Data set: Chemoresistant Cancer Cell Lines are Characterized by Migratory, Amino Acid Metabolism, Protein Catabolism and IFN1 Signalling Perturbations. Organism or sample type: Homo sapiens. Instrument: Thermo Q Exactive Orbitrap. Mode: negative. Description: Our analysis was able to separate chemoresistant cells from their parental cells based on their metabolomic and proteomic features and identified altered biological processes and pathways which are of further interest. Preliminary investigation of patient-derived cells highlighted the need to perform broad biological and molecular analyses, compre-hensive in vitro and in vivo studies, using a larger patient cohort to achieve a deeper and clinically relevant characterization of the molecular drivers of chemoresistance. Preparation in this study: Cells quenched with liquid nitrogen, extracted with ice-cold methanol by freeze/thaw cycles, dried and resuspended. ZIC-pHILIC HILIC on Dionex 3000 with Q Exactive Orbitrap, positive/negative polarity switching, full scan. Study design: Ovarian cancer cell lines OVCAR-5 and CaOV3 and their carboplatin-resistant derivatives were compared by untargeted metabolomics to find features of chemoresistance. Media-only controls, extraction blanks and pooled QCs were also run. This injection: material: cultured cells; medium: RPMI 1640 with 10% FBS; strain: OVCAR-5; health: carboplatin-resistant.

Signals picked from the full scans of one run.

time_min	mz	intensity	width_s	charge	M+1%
0.47	96.9353	5.9e6	15	-	-
0.60	96.9353	5.6e6	5	-	-
0.71	96.9353	5.6e6	5	-	-
0.86	96.9353	5.5e6	6	-	-
1.04	98.9336	2.9e6	24	-	-
1.15	96.9353	5.7e6	26	-	-
1.36	96.9353	5.6e6	5	-	-
1.45	98.9336	2.9e6	21	-	-
1.62	98.9336	2.9e6	8	-	-
1.64	96.9353	5.6e6	5	-	-
1.74	96.9353	5.7e6	12	-	-
1.95	96.9353	5.8e6	8	-	-
2.14	98.9336	3.0e6	80	-	-
2.17	96.9353	5.5e6	8	-	-
2.36	96.9353	5.6e6	14	-	-
2.61	105.9356	4.9e6	151	-	-
2.64	96.9353	5.4e6	14	-	-
2.73	96.9353	5.4e6	10	-	-
2.85	96.9353	5.5e6	5	-	-
2.96	514.3248	3.1e6	10	1	31
3.00	773.5322	3.6e6	9	1	56
3.00	819.5162	2.7e6	7	1	54
3.05	273.1269	1.2e7	13	2	25
3.06	473.2814	5.8e6	15	1	30
3.06	861.5481	5.3e6	9	1	48
3.06	786.5274	3.3e6	8	1	43
3.11	339.1992	5.3e6	14	1	23
3.15	132.8676	9.4e6	64	-	-
3.15	717.4827	7.4e6	24	1	39
3.15	367.2846	5.0e6	17	-	-
3.17	325.1837	7.3e6	17	1	21
3.20	488.9674	6.8e6	14	1	11
3.21	265.1474	5.9e8	14	1	14
3.21	426.9670	7.4e7	13	1	10
3.21	311.1682	9.0e6	16	1	21
3.21	623.4550	7.0e6	12	1	40
3.21	311.2952	4.5e6	19	1	20
3.21	336.3266	3.7e6	17	1	26
3.21	792.5376	2.9e6	56	-	-
3.23	401.2901	8.0e6	40	-	-
3.23	327.1478	5.5e6	13	-	-
3.23	297.1524	3.7e6	14	-	-
3.23	96.9600	3.7e6	14	-	-
3.24	283.2637	4.5e8	29	1	21
3.24	265.1711	3.5e6	12	-	-
3.26	281.2482	1.6e7	23	1	23
3.26	375.3108	2.7e6	14	-	-
3.27	269.2482	5.7e6	18	-	-
3.27	818.5535	3.6e6	59	-	-
3.27	283.2310	2.8e6	32	-	-
3.29	357.3004	2.6e7	33	1	24
3.29	640.3992	9.3e6	14	1	33
3.30	613.5402	3.6e6	14	1	38
3.30	402.2934	3.0e6	18	-	-
3.32	255.2324	5.5e8	33	1	18
3.32	329.2692	2.2e7	36	-	-
3.32	687.5767	3.3e6	15	-	-
3.33	373.2587	7.6e6	33	-	-
3.33	241.2170	4.5e6	17	1	20
3.33	375.2472	3.6e6	28	-	-
3.36	255.2043	3.5e6	31	-	-
3.36	347.2795	3.4e6	32	1	25
3.38	227.2013	3.2e7	21	1	16
3.38	277.1439	6.0e6	10	1	15
3.39	846.5845	4.1e6	89	-	-
3.41	219.1750	3.5e7	36	1	18
3.41	374.2437	1.6e7	27	-	-
3.41	330.2727	4.5e6	37	-	-
3.42	385.2951	1.3e8	14	1	26
3.42	436.2446	5.4e6	24	1	19
3.42	390.2857	2.9e6	31	-	-
3.44	293.1756	1.0e7	13	-	-
3.45	192.1440	1.5e8	14	2	24
3.45	199.1700	1.2e7	14	1	14
3.48	447.2169	9.6e6	16	1	24
3.55	183.1387	2.4e8	10	1	12
3.55	185.1543	3.1e6	10	-	-
3.61	171.1388	7.7e6	9	1	11
3.61	365.1168	5.1e6	12	1	27
3.71	157.1231	2.0e7	9	1	10
3.88	192.0485	1.8e7	12	1	12
3.88	289.1013	3.9e6	13	1	18
3.89	333.0909	6.4e7	12	1	20
3.89	223.7979	2.5e7	100	-	-
3.89	221.8001	1.7e7	92	-	-
3.89	225.7955	1.4e7	100	-	-
3.89	134.8651	1.1e7	63	-	-
3.89	212.8342	7.0e6	29	-	-
3.89	125.8995	6.5e6	27	-	-
3.89	116.8993	5.2e6	40	-	-
3.89	401.6626	4.7e6	38	-	-
3.89	136.8626	4.1e6	45	-	-
3.89	472.6296	3.9e6	27	-	-
3.89	227.7930	3.8e6	57	-	-
3.89	216.8298	3.4e6	29	-	-
3.91	143.1075	5.4e6	11	1	10
3.91	430.9890	3.1e6	13	-	-
3.94	474.6274	4.0e6	29	-	-
4.07	391.2845	1.1e7	24	1	34
4.07	820.5687	3.7e6	87	-	-
4.09	314.7284	1.3e7	21	-	-
4.09	316.7254	5.7e6	18	-	-
4.10	391.9753	6.1e6	9	-	-
4.10	403.6612	5.7e6	8	-	-
4.10	531.4251	5.7e6	11	-	-
4.10	201.1024	4.7e6	7	-	-
4.12	201.1129	2.9e7	8	-	-
4.12	201.1897	1.3e7	11	-	-
4.12	387.9803	1.1e7	10	-	-
4.12	310.7329	9.1e6	20	-	-
4.12	476.9120	7.1e6	9	-	-
4.12	379.0135	4.2e6	9	-	-
4.12	352.0032	3.2e6	10	-	-
4.12	202.1834	2.8e6	9	-	-
4.12	399.6652	2.7e6	17	-	-
4.13	307.1116	2.7e7	14	1	19
4.13	478.9099	1.1e7	11	-	-
4.13	199.7153	6.6e6	11	-	-
4.13	613.4481	5.8e6	9	1	46
4.13	202.5994	5.8e6	6	-	-
4.13	263.0706	5.5e6	11	-	-
4.13	567.8428	4.6e6	11	-	-
4.13	242.1751	3.4e6	10	-	-
4.15	201.1492	6.2e9	9	1	12
4.15	403.3056	1.1e8	6	1	23
4.15	389.9780	1.5e7	9	1	18
4.15	290.0817	1.3e7	9	1	18
4.15	480.9082	6.4e6	11	-	-
4.15	559.4570	5.4e6	10	1	56
4.18	411.2919	3.0e6	9	-	-
4.19	312.7305	1.7e7	20	-	-
4.19	381.0124	3.0e6	11	-	-
4.19	539.4118	2.8e6	20	-	-
4.21	405.6584	3.3e6	10	-	-
4.21	569.8415	3.0e6	13	-	-
4.33	334.0944	3.1e6	16	-	-
4.37	201.1807	6.6e6	6	-	-
4.42	201.1869	7.5e6	6	-	-
4.42	201.1746	7.2e6	5	-	-
4.42	403.3056	5.6e6	6	-	-
4.50	514.3237	7.9e6	30	1	26
4.51	474.6273	6.5e6	24	1	5
4.51	472.6293	5.7e6	24	-	-
4.51	96.9353	3.5e6	26	-	-
4.53	451.3279	4.1e6	20	1	27
4.54	513.3279	4.8e6	24	-	-
4.56	279.0803	4.6e6	5	1	18
4.57	129.0555	9.4e7	5	1	6
4.57	350.1173	1.2e7	4	1	16
4.57	115.0762	7.9e6	4	-	-
4.57	242.1865	6.8e6	5	-	-
4.59	217.1441	1.7e7	4	1	13
4.59	159.0660	1.1e7	4	1	9
4.59	202.1082	8.5e6	4	1	8
4.59	298.1894	3.7e6	4	-	-
4.59	127.0399	3.4e6	4	-	-
4.59	597.3859	3.3e6	4	1	32
4.60	226.5517	1.3e7	4	2	21
4.60	192.0664	7.1e6	4	1	9
4.60	454.1106	4.3e6	5	1	22
4.62	225.1605	1.8e7	8	1	13
4.74	116.9068	1.8e7	95	-	-
4.77	120.9009	6.3e6	92	-	-
4.81	371.2180	9.6e6	25	1	20
4.83	118.9039	1.8e7	93	-	-
4.87	232.7635	3.1e6	35	-	-
4.89	116.8995	6.2e6	120	-	-
4.97	96.9353	4.3e6	7	-	-
4.98	114.9015	9.0e6	123	-	-
5.07	205.8319	7.5e7	107	1	1
5.07	203.8340	6.2e7	107	-	-
5.18	209.8274	4.0e6	107	-	-
5.22	296.7624	3.4e7	112	-	-
5.28	96.9354	4.8e6	22	-	-
5.38	294.7644	5.5e7	112	-	-
5.38	292.7667	3.4e7	112	-	-
5.38	298.7603	9.5e6	109	-	-
5.56	385.6950	1.7e7	124	-	-
5.56	381.6991	9.7e6	113	-	-
5.60	189.8643	3.4e6	101	-	-
5.65	185.8680	1.7e7	106	-	-
5.68	187.8662	1.6e7	104	-	-
5.68	96.9354	5.1e6	24	-	-
5.72	129.0555	3.8e7	10	1	7
5.75	112.9854	2.3e7	72	-	-
5.75	159.0660	3.4e6	5	1	6
5.77	225.1605	4.8e6	10	1	16
5.78	192.0663	4.8e6	6	1	12
6.01	96.9354	4.4e6	6	-	-
6.09	96.9354	4.4e6	14	-	-
6.12	476.6256	3.9e6	160	-	-
6.13	383.6970	2.0e7	123	-	-
6.13	387.6931	7.2e6	124	-	-
6.27	474.6276	6.9e6	153	-	-
6.27	472.6296	6.4e6	139	-	-
6.29	96.9354	4.2e6	15	-	-
6.45	290.8144	3.4e6	82	-	-
6.47	201.8819	2.8e6	85	-	-
6.48	213.8993	3.8e6	65	-	-
6.50	215.8974	3.6e6	65	-	-
6.51	199.8837	3.0e6	86	-	-
6.66	217.8497	4.8e6	83	-	-
6.68	219.8476	5.7e6	83	-	-
6.70	105.9356	4.3e6	4	-	-
6.70	306.7822	3.2e6	56	1	5
6.85	310.7783	3.3e6	57	-	-
6.86	105.9356	4.5e6	194	-	-
6.88	514.3256	1.1e7	26	1	27
6.88	308.7803	5.2e6	59	-	-
6.88	397.7123	2.8e6	45	-	-
6.89	451.3279	1.6e7	17	1	28
6.89	513.3283	1.5e7	16	-	-
6.89	739.4962	1.1e7	15	1	47
6.91	677.4950	6.4e6	16	1	47
6.94	225.1605	4.5e7	8	1	14
6.94	159.0660	5.7e6	5	1	9
6.94	202.1082	2.9e6	4	-	-
6.95	350.1175	5.6e6	5	1	19
6.97	805.3840	6.3e6	6	1	54
6.97	563.5600	2.7e6	81	-	-
6.98	353.0482	2.6e8	5	1	22
6.98	371.0588	1.5e7	5	1	22
6.98	115.0398	1.4e7	5	1	5
6.98	176.0207	5.0e6	5	2	24
6.98	150.9890	4.3e6	5	-	-
7.00	178.0507	1.1e8	4	1	9
7.00	192.0663	6.4e7	4	1	10
7.00	121.0293	5.5e7	4	1	7
7.00	134.0470	4.9e7	4	1	6
7.00	190.0541	3.2e7	4	1	8
7.00	172.0613	2.5e7	4	1	7
7.00	296.0818	2.4e7	4	1	11
7.00	133.0868	1.5e7	4	1	8
7.00	176.0383	1.1e7	5	-	-
7.00	121.0404	9.7e6	4	-	-
7.00	117.0555	9.3e6	4	1	7
7.00	217.1442	6.8e6	4	-	-
7.00	158.0819	4.9e6	4	-	-
7.00	128.0173	4.5e6	4	-	-
7.00	169.9914	3.9e6	5	-	-
7.00	513.1535	3.4e6	4	-	-
7.00	209.0452	3.3e6	3	-	-
7.00	303.7648	3.2e6	5	-	-
7.00	285.7989	3.0e6	99	-	-
7.01	165.0779	2.8e6	5	-	-
7.12	634.3479	3.7e6	13	1	34
7.14	182.0126	8.1e6	12	1	5
7.15	96.9353	2.7e6	10	-	-
7.21	204.9809	7.0e6	13	1	7
7.26	226.5517	6.7e6	15	2	21
7.42	96.9354	3.2e6	16	-	-
7.56	96.9353	3.2e6	8	-	-
7.59	189.8643	3.7e6	171	-	-
7.67	96.9354	3.2e6	14	-	-
7.68	168.0663	5.0e6	14	1	9
7.73	514.3241	5.3e6	88	1	26
7.79	613.3879	3.2e6	28	1	37
7.89	298.7603	9.6e6	199	-	-
8.03	274.8006	4.7e6	167	-	-
8.21	96.9354	3.0e6	7	-	-
8.44	178.0507	2.3e7	15	1	9
8.55	218.1030	2.8e7	17	1	10
8.58	570.2117	2.8e6	10	1	31
8.59	220.1008	8.0e6	15	1	11
8.65	307.1116	1.0e8	15	1	17
8.65	228.1265	4.6e7	15	-	-
8.65	351.1013	3.5e7	14	1	19
8.65	229.1334	1.1e7	15	1	13
8.65	276.7987	7.0e6	161	-	-
8.65	278.7969	2.9e6	173	-	-
8.67	703.2100	8.4e6	12	1	38
8.67	87.0085	4.0e6	15	1	6
8.97	96.9354	3.3e6	45	-	-
9.00	130.0507	2.9e6	19	-	-
9.06	292.7667	3.6e7	199	-	-
9.09	96.9353	3.9e6	7	-	-
9.12	205.8319	7.9e7	390	-	-
9.12	203.8340	6.7e7	390	-	-
9.12	294.7645	5.8e7	199	1	2
9.12	207.8297	3.2e7	379	-	-
9.12	185.8680	1.8e7	171	-	-
9.12	187.8662	1.7e7	156	-	-
9.12	209.8274	4.5e6	358	-	-
9.27	371.2179	3.2e6	46	1	21
9.30	166.0176	4.3e6	15	1	5
9.32	112.0514	3.9e6	11	1	6
9.41	89.0242	3.3e7	6	-	-
9.41	181.0503	3.9e6	15	1	10
9.41	96.9353	2.8e6	5	-	-
9.50	96.9353	3.1e6	5	-	-
9.52	89.0242	6.6e7	6	1	3
9.56	96.9354	2.8e6	33	-	-
9.58	90.0275	3.3e6	5	-	-
9.62	514.3241	5.7e6	61	1	24
9.64	160.0612	2.9e6	15	-	-
9.65	164.0714	1.8e7	14	1	10
9.67	89.0242	1.4e8	9	-	-
9.94	90.0276	1.5e7	8	-	-
9.94	257.8890	2.7e6	32	-	-
9.96	89.0176	3.1e6	16	-	-
9.99	221.0118	4.6e6	4	-	-
10.02	89.0242	5.0e8	15	1	4
10.06	187.0416	1.0e8	17	1	7
10.06	186.0452	2.6e7	17	-	-
10.06	89.0185	4.2e6	11	-	-
10.08	177.9567	4.7e6	23	-	-
10.08	329.9100	4.7e6	15	1	11
10.08	277.8530	4.5e6	19	-	-
10.09	89.0242	5.7e8	8	1	4
10.09	179.0558	1.0e7	13	1	9
10.09	275.8551	3.5e6	19	-	-
10.11	259.8871	2.8e6	32	-	-
10.18	90.0276	1.5e7	5	-	-
10.18	189.0573	6.0e6	7	-	-
10.18	128.0198	2.8e6	9	-	-
10.23	128.0519	3.5e6	10	-	-
10.26	137.1041	5.2e6	13	-	-
10.28	130.0870	6.5e7	13	1	6
10.29	580.3708	3.3e6	40	-	-
10.34	128.0480	8.6e6	10	-	-
10.37	128.0163	7.7e6	6	-	-
10.38	314.8659	1.2e7	22	1	9
10.38	128.0505	7.8e6	8	-	-
10.38	128.0546	5.6e6	12	-	-
10.38	229.9285	4.6e6	30	1	9
10.40	225.9334	2.9e7	31	-	-
10.40	407.7943	4.4e6	20	-	-
10.41	128.0350	1.6e9	23	1	6
10.41	279.0593	7.7e6	25	1	13
10.41	129.0325	5.0e6	23	-	-
10.43	257.0775	1.0e8	17	1	11
10.43	318.9990	4.5e7	27	1	12
10.44	128.0251	1.1e7	17	-	-
10.44	128.0271	1.0e7	17	-	-
10.44	405.7961	7.3e6	21	1	10
10.44	403.7982	4.4e6	23	-	-
10.46	196.0282	6.6e6	22	-	-
10.46	339.1222	2.7e6	25	-	-
10.47	128.0512	7.8e6	5	-	-
10.49	227.9311	2.3e7	30	-	-
10.50	89.0242	3.5e7	10	-	-
10.50	325.8292	3.6e6	21	-	-
10.67	89.0242	2.8e7	6	-	-
10.77	130.0871	7.4e7	14	1	7
10.77	451.3279	4.1e6	22	1	29
10.79	514.3241	6.0e6	36	-	-
10.81	513.3283	3.6e6	20	-	-
10.82	89.0242	2.4e7	15	-	-
10.85	225.1605	4.8e6	50	1	15
10.87	146.0456	3.2e7	22	-	-
10.87	234.7611	5.2e6	35	-	-
10.90	243.9439	3.7e6	20	-	-
10.90	245.9416	2.8e6	25	-	-
10.91	232.7635	6.8e6	34	-	-
11.05	89.0242	2.1e7	5	-	-
11.14	148.0435	9.9e6	13	1	6
11.29	166.0540	5.4e6	174	-	-
11.34	203.0823	4.6e6	17	1	12
11.35	216.1132	3.2e6	17	-	-
11.37	145.0696	3.2e6	6	-	-
11.46	145.0408	3.2e6	19	-	-
11.53	271.9658	3.2e6	26	1	7
11.55	269.9677	7.3e6	24	-	-
11.55	141.9204	2.9e6	18	-	-
11.56	89.0242	1.7e7	5	-	-
11.56	286.8016	7.0e6	12	-	-
11.56	284.8037	6.2e6	12	-	-
11.56	145.0280	4.5e6	5	-	-
11.56	288.7993	3.0e6	12	-	-
11.59	186.9054	2.4e7	14	-	-
11.59	188.9036	1.1e7	14	-	-
11.59	261.7801	4.4e6	22	-	-
11.61	159.8864	1.1e7	22	-	-
11.62	259.7824	7.6e6	20	-	-
11.64	257.7848	5.2e6	20	-	-
11.65	249.8927	1.1e7	9	-	-
11.65	161.8842	7.8e6	22	-	-
11.65	251.8894	6.6e6	9	1	12
11.68	145.0548	1.1e7	12	-	-
11.71	145.0756	3.2e6	7	-	-
11.73	121.0504	3.0e6	11	-	-
11.79	145.0346	5.6e6	13	-	-
11.82	145.0622	9.0e6	33	-	-
11.85	145.0408	7.1e6	24	-	-
11.87	145.0383	9.3e6	25	-	-
11.87	331.8812	4.6e6	34	-	-
11.90	145.0503	1.3e9	29	-	-
11.90	147.0543	1.2e7	28	1	7
11.90	422.8116	3.1e6	34	-	-
11.90	340.8467	2.8e6	15	-	-
11.91	242.9486	1.5e7	16	1	7
11.93	145.0695	7.4e6	6	-	-
11.93	206.9720	3.8e6	16	-	-
11.93	342.8445	3.8e6	16	-	-
11.94	146.0536	8.8e7	30	-	-
11.94	101.0605	1.3e7	25	-	-
11.94	353.0296	5.9e6	12	1	19
11.96	330.6618	2.7e6	32	-	-
11.97	333.8790	5.3e6	34	-	-
11.99	89.0242	1.7e7	41	-	-
